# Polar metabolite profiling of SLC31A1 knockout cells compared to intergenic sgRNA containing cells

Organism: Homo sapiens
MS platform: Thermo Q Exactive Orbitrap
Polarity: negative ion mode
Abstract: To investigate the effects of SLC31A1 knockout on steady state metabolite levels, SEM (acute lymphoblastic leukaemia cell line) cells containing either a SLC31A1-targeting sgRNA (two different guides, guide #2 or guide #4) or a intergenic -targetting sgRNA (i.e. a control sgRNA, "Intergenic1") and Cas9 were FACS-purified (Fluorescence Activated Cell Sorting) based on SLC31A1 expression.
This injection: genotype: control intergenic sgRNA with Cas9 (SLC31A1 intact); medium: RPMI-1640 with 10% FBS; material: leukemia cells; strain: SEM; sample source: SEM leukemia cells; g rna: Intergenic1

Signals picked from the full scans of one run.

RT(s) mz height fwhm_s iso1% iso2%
670 99.008 4.7e5 7 - -
670 616.996 4.4e5 10 - -
670 402.995 4.1e5 10 - -
670 307.031 2.6e5 24 - -
670 541.066 2.2e5 9 - -
670 207.093 2.2e5 22 - -
671 534.969 2.0e6 10 26 -
671 438.982 1.8e6 9 14 -
671 240.015 5.7e5 14 - -
671 272.041 5.2e5 17 - -
671 434.062 5.2e5 16 - -
671 406.031 4.5e5 12 - -
671 134.047 4.2e5 7 - -
671 282.055 1.9e5 16 - -
672 117.019 2.1e6 12 - -
672 647.006 1.7e6 9 18 -
672 88.988 1.3e6 21 - -
672 479.048 4.9e5 22 - -
672 306.052 4.2e5 14 - -
672 168.030 4.1e5 14 - -
672 278.057 3.2e5 22 - -
672 399.042 2.3e5 9 - -
674 279.052 1.7e6 22 13 -
674 157.012 4.1e5 15 - -
674 154.996 2.9e5 43 - -
674 163.113 2.6e5 28 - -
674 156.030 2.1e5 23 - -
675 437.018 1.6e6 24 18 -
675 89.024 1.5e6 27 - -
675 350.042 8.3e5 24 - -
675 228.996 5.3e5 30 - -
675 207.025 4.3e5 12 - -
675 105.757 3.6e5 18 - -
675 197.912 2.4e5 36 - -
675 206.934 2.1e5 10 - -
675 101.061 1.7e5 35 - -
676 134.047 6.6e5 5 - -
676 137.036 2.1e5 18 - -
676 452.993 1.9e5 10 - -
677 265.056 1.1e6 10 - -
